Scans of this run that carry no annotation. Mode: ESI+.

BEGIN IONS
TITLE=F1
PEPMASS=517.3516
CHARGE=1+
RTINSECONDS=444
79.055 9
81.034 9
81.070 10
83.049 5
83.086 4
91.054 6
93.070 12
95.049 5
95.086 11
105.070 8
107.085 7
109.101 7
119.086 5
121.101 8
131.086 6
133.101 6
145.101 6
159.117 6
165.091 4
215.181 4
499.344 12
517.349 100
END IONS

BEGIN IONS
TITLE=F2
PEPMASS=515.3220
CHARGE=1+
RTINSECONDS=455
308.184 6
497.324 15
515.317 100
END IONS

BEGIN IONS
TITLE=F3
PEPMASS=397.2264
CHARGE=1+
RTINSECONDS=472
81.070 3
95.085 3
98.975 14
115.007 7
116.986 10
133.017 4
134.996 5
159.117 2
275.168 3
291.166 2
293.179 100
295.194 7
311.190 8
333.211 4
351.221 25
369.232 9
397.227 23
END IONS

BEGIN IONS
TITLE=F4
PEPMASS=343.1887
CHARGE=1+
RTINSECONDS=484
81.070 5
95.086 5
99.044 3
109.101 3
116.134 4
145.101 5
168.955 3
184.073 12
343.188 100
END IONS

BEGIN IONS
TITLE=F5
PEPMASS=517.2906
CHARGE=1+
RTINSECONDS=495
86.111 3
91.055 3
111.988 3
127.048 3
161.917 2
176.992 46
188.924 4
195.002 13
251.029 32
299.784 3
335.168 5
425.244 17
431.323 3
458.986 3
517.287 100
END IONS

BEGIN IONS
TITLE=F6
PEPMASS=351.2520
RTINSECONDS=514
79.054 56
81.070 82
83.086 7
91.054 31
93.070 68
95.049 7
95.086 66
97.065 4
97.101 4
105.070 10
107.086 39
109.064 2
109.101 22
119.086 8
121.101 28
123.117 5
133.101 6
135.117 16
147.116 3
149.132 7
291.232 4
351.250 100
END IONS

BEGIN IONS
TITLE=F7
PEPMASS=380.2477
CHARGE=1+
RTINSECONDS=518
174.990 2
189.006 3
321.210 46
339.221 100
357.231 48
362.236 4
375.243 4
380.244 4
END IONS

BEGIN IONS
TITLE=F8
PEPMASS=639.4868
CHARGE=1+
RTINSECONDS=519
321.210 37
339.221 100
357.231 46
375.242 5
639.487 21
END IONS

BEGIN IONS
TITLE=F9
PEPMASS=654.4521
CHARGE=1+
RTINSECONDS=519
71.930 6
72.937 11
90.948 11
113.976 7
129.971 8
151.977 10
165.971 6
238.065 6
251.073 8
252.081 7
256.075 6
265.089 6
266.097 6
269.084 6
283.100 6
334.158 9
336.175 100
337.183 10
354.187 12
355.193 6
541.318 9
618.431 5
END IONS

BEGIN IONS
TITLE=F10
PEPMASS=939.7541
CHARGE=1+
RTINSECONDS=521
321.210 37
339.221 100
357.231 49
362.238 3
375.242 5
380.247 2
639.487 51
END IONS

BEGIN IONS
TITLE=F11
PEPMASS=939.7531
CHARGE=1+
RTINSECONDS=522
138.093 3
302.784 3
321.210 35
325.123 5
339.221 100
354.095 4
357.231 48
373.180 4
375.244 5
488.892 4
639.487 56
END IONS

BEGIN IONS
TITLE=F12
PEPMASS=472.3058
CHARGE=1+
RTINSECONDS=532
72.034 2
76.957 2
81.070 4
93.070 3
95.085 3
104.049 3
132.044 9
134.060 17
153.041 8
158.921 2
160.039 11
178.050 70
196.060 100
238.070 4
372.252 4
451.222 2
472.303 82
END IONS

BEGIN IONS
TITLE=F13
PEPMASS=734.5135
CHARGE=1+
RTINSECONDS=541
71.930 7
72.937 16
90.948 11
108.959 4
116.963 4
128.963 8
130.979 4
131.987 4
142.979 6
144.958 6
146.974 5
155.986 5
161.961 4
165.971 8
183.981 4
283.098 4
292.184 4
337.183 5
360.211 25
364.206 11
378.220 11
396.232 100
END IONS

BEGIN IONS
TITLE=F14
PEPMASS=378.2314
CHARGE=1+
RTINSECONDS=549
187.064 4
217.111 2
219.127 3
337.205 49
355.216 100
373.226 14
378.231 6
END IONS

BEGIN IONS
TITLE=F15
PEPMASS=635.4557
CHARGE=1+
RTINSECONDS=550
337.205 43
355.215 100
373.226 13
378.231 4
635.455 33
END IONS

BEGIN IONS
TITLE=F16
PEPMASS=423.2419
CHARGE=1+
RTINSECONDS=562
81.070 4
84.960 16
95.086 5
98.975 84
105.070 3
107.085 4
109.101 5
116.986 51
119.086 3
121.101 3
134.996 19
135.117 2
144.981 3
145.101 2
159.117 3
161.133 2
162.991 4
187.149 3
335.226 19
359.226 5
363.220 4
377.236 100
END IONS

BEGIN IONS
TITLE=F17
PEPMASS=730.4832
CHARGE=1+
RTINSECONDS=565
71.930 3
72.937 4
86.097 3
90.948 5
132.958 14
133.967 4
142.979 5
144.958 5
150.969 3
151.977 9
173.961 16
184.073 17
191.971 13
263.073 3
277.089 8
291.105 7
305.119 4
332.179 21
334.196 4
362.190 100
364.169 3
392.201 4
END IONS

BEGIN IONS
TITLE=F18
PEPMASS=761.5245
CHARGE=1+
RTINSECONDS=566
73.942 3
84.960 7
98.975 56
116.986 34
134.996 10
335.167 7
335.227 19
359.227 7
369.089 4
377.236 100
423.243 18
END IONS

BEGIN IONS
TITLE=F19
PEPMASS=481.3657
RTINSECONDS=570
213.214 32
231.733 30
278.069 35
303.748 33
317.246 100
318.250 55
END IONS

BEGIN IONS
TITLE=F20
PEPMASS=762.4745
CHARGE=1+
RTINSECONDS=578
72.930 5
79.054 6
81.070 5
142.936 6
163.213 6
193.899 5
333.152 14
334.159 26
335.166 100
335.204 8
354.721 6
513.347 9
END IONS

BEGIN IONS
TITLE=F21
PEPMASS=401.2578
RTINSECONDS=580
84.960 4
95.085 4
98.975 24
105.069 3
107.086 3
115.007 20
116.986 15
133.017 18
134.997 6
135.117 3
143.086 3
151.028 3
295.194 3
297.210 100
297.244 5
299.227 10
315.221 36
337.241 6
338.237 5
355.253 10
373.263 7
401.258 86
END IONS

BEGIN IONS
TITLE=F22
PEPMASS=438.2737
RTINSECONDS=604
82.048 4
84.960 6
233.226 4
275.198 55
332.198 5
349.206 8
350.209 23
438.274 100
END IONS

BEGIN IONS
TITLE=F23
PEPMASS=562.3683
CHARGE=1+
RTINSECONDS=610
71.930 14
72.937 24
90.948 41
113.976 18
129.971 18
131.987 23
133.966 13
151.977 29
155.987 12
165.971 16
183.982 16
237.057 13
238.065 18
251.072 22
252.080 13
255.068 14
256.076 28
269.084 22
270.091 14
306.128 26
308.143 100
326.155 15
END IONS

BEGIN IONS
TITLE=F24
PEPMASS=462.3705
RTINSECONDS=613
73.047 3
83.086 3
91.058 5
95.086 3
164.083 11
165.091 37
166.099 15
167.055 7
178.099 11
203.106 100
223.063 16
225.043 25
227.022 3
266.999 3
283.030 5
285.009 3
299.062 26
355.070 5
357.211 4
411.326 4
426.349 10
444.360 59
END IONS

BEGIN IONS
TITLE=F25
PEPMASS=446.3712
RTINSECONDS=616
73.047 8
81.070 4
83.086 3
91.057 26
92.057 3
109.101 5
137.096 7
138.099 3
149.045 3
149.096 4
165.091 100
166.094 47
167.055 9
168.056 3
177.091 8
178.094 3
203.107 11
204.110 7
359.028 5
360.029 16
361.026 4
428.362 4
END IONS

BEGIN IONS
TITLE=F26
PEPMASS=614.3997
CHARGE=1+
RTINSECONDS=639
72.937 10
90.948 12
113.976 5
129.971 5
131.987 5
133.966 5
151.977 6
165.971 11
183.982 7
227.052 7
229.069 5
255.068 5
275.073 14
277.088 12
278.096 9
289.088 6
291.103 5
295.099 7
332.143 14
334.159 100
335.166 5
375.183 5
END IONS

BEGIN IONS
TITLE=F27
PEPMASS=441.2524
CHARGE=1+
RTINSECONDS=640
81.070 3
95.086 3
98.975 4
109.101 2
116.986 3
134.997 2
149.012 2
149.096 4
179.070 6
321.210 43
339.221 100
357.231 7
362.237 6
395.247 15
441.248 2
END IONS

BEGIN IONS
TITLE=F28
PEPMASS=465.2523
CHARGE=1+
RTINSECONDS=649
81.070 2
84.960 10
98.975 19
116.986 23
134.996 20
153.008 2
156.009 4
165.092 3
169.017 4
177.007 4
187.028 5
335.225 5
359.226 100
363.219 5
377.236 22
400.252 2
401.236 46
419.247 5
END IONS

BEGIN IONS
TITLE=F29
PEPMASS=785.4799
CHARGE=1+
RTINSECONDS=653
85.029 6
91.039 7
91.902 6
93.070 9
119.086 6
184.073 11
243.084 10
465.478 6
466.924 7
507.258 10
519.294 13
631.609 6
634.575 6
785.480 100
END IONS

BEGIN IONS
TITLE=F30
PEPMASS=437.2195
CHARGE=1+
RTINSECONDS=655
116.985 59
131.000 91
140.984 58
143.000 86
148.975 41
153.021 53
155.000 51
157.016 100
166.999 37
169.015 84
171.031 56
172.974 37
181.053 51
183.032 47
185.011 51
187.026 43
190.985 57
195.067 36
199.027 62
227.022 35
269.032 54
283.048 46
END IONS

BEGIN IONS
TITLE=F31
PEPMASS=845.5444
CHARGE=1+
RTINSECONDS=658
84.960 5
98.975 23
116.986 25
134.996 20
158.997 3
177.007 2
335.225 5
357.211 2
359.226 100
363.220 2
377.236 22
401.236 71
419.247 40
END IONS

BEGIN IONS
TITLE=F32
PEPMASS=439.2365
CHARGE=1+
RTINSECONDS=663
81.070 4
84.960 12
95.049 4
98.975 6
107.086 3
116.986 7
119.086 3
134.996 4
157.017 3
165.091 4
177.007 9
205.002 7
277.253 3
321.210 3
333.210 21
337.205 3
351.221 100
369.231 23
374.238 6
375.219 7
393.232 12
439.236 7
END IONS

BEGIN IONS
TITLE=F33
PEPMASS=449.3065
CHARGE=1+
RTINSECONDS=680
81.070 2
90.977 21
95.086 2
98.984 74
127.015 2
155.010 84
183.042 100
381.297 43
421.014 2
END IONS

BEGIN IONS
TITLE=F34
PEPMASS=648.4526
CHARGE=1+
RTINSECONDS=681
71.930 42
72.937 75
73.945 23
89.940 18
90.948 90
108.958 25
113.976 63
125.961 18
128.963 32
129.971 29
131.987 77
133.966 21
142.007 24
146.973 22
147.982 20
151.977 66
185.998 22
310.159 100
329.178 49
342.149 52
347.189 22
602.422 19
END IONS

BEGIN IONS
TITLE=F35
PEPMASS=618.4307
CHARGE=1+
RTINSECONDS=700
71.930 18
72.937 32
90.948 42
113.976 20
128.963 15
129.971 19
131.987 17
133.966 13
144.958 14
151.977 32
155.986 13
165.971 23
237.057 13
238.065 20
251.072 30
252.080 25
255.067 13
256.076 24
269.083 19
270.091 17
334.158 24
336.174 100
END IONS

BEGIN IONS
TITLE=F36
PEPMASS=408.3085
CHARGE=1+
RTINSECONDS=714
81.019 100
82.065 7
94.026 46
108.042 10
122.058 7
136.073 8
150.089 17
164.105 13
178.120 17
192.136 10
206.152 18
220.167 6
221.175 27
236.162 9
248.162 10
250.178 98
264.269 44
266.173 25
282.279 4
362.304 4
406.292 7
408.307 10
END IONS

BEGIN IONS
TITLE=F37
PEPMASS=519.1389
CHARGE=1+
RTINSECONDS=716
73.047 18
91.057 42
149.045 18
167.055 50
223.064 2
225.043 8
239.095 7
266.998 8
281.052 10
283.030 21
299.062 100
344.977 19
359.028 8
415.037 11
END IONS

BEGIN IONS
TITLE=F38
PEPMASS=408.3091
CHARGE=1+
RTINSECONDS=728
81.019 100
94.026 38
95.034 4
98.132 3
108.042 6
122.057 7
136.073 7
150.089 17
164.104 13
178.120 9
192.136 15
206.114 3
206.152 12
220.168 4
221.175 21
235.222 2
236.162 10
248.161 6
250.178 62
266.173 11
271.961 3
315.113 3
END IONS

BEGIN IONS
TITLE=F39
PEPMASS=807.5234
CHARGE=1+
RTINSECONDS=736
71.086 7
73.029 7
76.063 6
78.872 5
79.054 12
83.085 6
85.029 11
91.039 9
93.069 6
95.086 10
97.029 8
147.116 9
400.912 7
497.308 15
610.450 8
807.523 100
END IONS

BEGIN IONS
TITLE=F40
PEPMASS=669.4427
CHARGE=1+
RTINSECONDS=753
91.902 5
100.094 5
154.194 5
163.112 6
202.157 6
212.801 6
240.911 5
243.111 6
248.113 5
324.734 6
329.851 6
335.182 10
470.210 6
639.437 14
669.445 100
END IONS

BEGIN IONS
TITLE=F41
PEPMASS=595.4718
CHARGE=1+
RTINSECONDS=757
79.054 21
81.070 36
91.054 15
93.070 33
95.086 33
105.070 21
107.086 19
109.101 17
119.086 18
121.101 22
123.117 7
131.086 12
133.101 16
135.117 14
145.101 15
147.117 11
149.132 9
159.117 13
161.132 7
173.133 11
539.447 8
595.477 100
END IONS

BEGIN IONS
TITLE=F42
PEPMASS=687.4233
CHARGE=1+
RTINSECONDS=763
137.059 11
227.118 7
260.862 9
357.417 7
482.581 8
643.437 16
687.421 100
END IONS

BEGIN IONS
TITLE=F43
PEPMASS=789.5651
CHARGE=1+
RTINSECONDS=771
111.928 4
125.000 7
184.074 29
246.727 5
397.271 12
415.281 11
494.045 6
552.251 5
575.946 7
613.156 6
627.410 6
789.566 100
END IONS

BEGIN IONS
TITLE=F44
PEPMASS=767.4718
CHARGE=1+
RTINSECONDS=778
73.029 6
79.054 7
81.070 16
85.028 8
91.054 13
93.070 11
95.086 11
97.029 13
109.102 7
119.085 8
121.101 9
243.085 7
259.891 6
337.259 7
338.257 10
355.262 8
356.268 13
357.275 6
358.279 7
491.258 12
649.814 7
767.469 100
END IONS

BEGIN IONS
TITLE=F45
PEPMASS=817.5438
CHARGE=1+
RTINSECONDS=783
81.070 8
91.039 5
95.085 8
97.029 8
111.070 6
288.244 6
436.379 5
501.594 5
521.307 15
531.336 5
537.306 10
817.543 100
END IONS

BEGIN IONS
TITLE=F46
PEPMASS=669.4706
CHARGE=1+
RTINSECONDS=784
75.891 4
81.070 8
144.816 4
286.027 15
306.279 22
317.209 20
373.236 8
425.271 4
669.469 100
END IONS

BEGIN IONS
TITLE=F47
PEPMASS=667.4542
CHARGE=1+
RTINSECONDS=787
81.070 16
137.060 19
211.122 5
295.190 9
312.094 6
333.201 25
337.274 7
341.234 5
389.231 8
614.448 6
667.452 100
END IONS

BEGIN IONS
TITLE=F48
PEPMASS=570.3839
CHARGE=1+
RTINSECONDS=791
95.086 5
182.050 100
183.150 3
194.050 30
196.065 14
250.088 5
250.112 31
310.049 3
314.832 3
373.419 3
500.204 3
502.319 5
514.320 12
570.382 45
END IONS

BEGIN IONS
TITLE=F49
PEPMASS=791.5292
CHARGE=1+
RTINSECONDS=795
79.054 8
81.070 10
85.028 7
91.054 5
93.070 15
95.086 13
97.101 5
105.070 6
107.086 9
109.101 5
121.101 7
133.101 6
147.116 5
149.133 6
230.124 5
281.006 5
307.228 5
497.239 5
497.309 15
535.287 15
769.584 5
791.527 100
END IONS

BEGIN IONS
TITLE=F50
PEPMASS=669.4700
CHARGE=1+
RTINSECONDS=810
335.219 30
369.712 7
391.246 7
629.274 12
669.470 100
END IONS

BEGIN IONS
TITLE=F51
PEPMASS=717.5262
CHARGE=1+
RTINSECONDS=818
97.935 6
119.086 14
314.885 6
333.236 7
435.272 45
536.509 7
537.508 20
628.808 7
717.528 100
END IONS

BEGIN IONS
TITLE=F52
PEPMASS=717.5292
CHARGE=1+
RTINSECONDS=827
184.074 6
333.240 9
338.821 5
357.241 7
389.776 6
435.270 31
717.531 100
END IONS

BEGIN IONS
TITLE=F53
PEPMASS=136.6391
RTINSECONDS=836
72.028 33
81.070 66
95.086 100
109.076 45
118.066 28
134.923 30
END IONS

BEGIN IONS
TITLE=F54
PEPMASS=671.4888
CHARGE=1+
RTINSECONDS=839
76.080 3
91.907 4
95.085 3
138.048 4
182.072 4
187.776 4
286.027 8
296.861 3
308.296 16
335.182 8
335.219 11
391.245 4
671.487 100
END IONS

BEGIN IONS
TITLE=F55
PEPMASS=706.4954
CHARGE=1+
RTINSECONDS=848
76.968 2
124.999 2
147.117 4
184.074 3
229.135 2
251.047 6
294.152 3
327.078 68
383.141 36
439.204 67
495.266 100
551.328 50
596.945 3
607.391 75
663.453 44
END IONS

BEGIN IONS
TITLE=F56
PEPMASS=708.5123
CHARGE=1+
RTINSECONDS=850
70.038 3
134.982 15
147.116 6
251.047 8
327.078 75
383.141 50
413.867 5
439.203 61
457.559 5
495.266 100
525.469 4
551.331 54
596.476 14
607.392 80
609.399 6
663.455 64
END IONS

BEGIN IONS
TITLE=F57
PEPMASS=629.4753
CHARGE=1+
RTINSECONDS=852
98.927 5
154.918 5
205.139 5
246.835 6
304.795 5
309.135 6
349.235 34
442.116 5
517.390 12
629.474 100
END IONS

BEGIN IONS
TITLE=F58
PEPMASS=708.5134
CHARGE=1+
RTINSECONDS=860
81.070 4
84.954 3
134.982 9
167.098 3
179.880 3
239.026 4
251.046 4
293.342 3
327.078 64
383.141 44
439.204 62
440.206 8
495.265 100
496.268 5
497.270 7
551.328 52
596.471 17
607.391 81
608.395 4
663.453 62
END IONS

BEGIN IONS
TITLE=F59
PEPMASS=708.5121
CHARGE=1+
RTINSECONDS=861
99.092 3
134.982 15
251.046 6
327.078 72
383.141 49
384.149 5
439.203 56
495.266 100
496.267 8
497.270 9
551.329 51
553.336 6
596.473 19
607.391 95
663.452 62
665.463 7
END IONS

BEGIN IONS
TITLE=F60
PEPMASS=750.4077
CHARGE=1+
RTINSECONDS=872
79.012 3
79.054 2
81.070 4
86.005 2
147.117 5
219.094 4
250.201 3
269.098 3
331.146 6
471.150 5
693.351 12
709.380 100
END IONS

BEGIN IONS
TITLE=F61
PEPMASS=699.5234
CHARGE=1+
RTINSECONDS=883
105.033 5
267.000 5
337.276 5
363.215 11
401.267 47
648.073 6
699.515 100
END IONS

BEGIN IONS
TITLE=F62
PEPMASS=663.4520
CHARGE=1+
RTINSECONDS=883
87.866 3
95.927 3
96.034 3
147.117 4
251.047 9
265.715 3
323.733 4
327.078 100
383.141 55
415.470 4
439.203 76
495.265 98
499.873 3
511.903 3
551.328 71
607.390 43
END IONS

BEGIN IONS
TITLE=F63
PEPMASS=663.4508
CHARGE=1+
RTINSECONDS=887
72.938 4
128.032 9
251.047 13
259.709 4
327.078 95
383.140 56
439.203 85
480.853 4
495.266 100
495.329 4
551.327 81
576.460 9
607.391 47
END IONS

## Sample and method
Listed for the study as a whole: Homo sapiens, Solanum lycopersicum
Acquired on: Q Exactive
Preparation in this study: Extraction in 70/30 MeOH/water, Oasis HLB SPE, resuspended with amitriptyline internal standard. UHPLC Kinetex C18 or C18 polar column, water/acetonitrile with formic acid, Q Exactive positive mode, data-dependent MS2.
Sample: extract: 70/30 methanol/water, SPE; method: C18-polar chromatography, positive mode, Q Exactive; material: mixture of extracts; group: mixture percent fecal 1_fecal 2_tomato_serum: 20_20_40_20
Project: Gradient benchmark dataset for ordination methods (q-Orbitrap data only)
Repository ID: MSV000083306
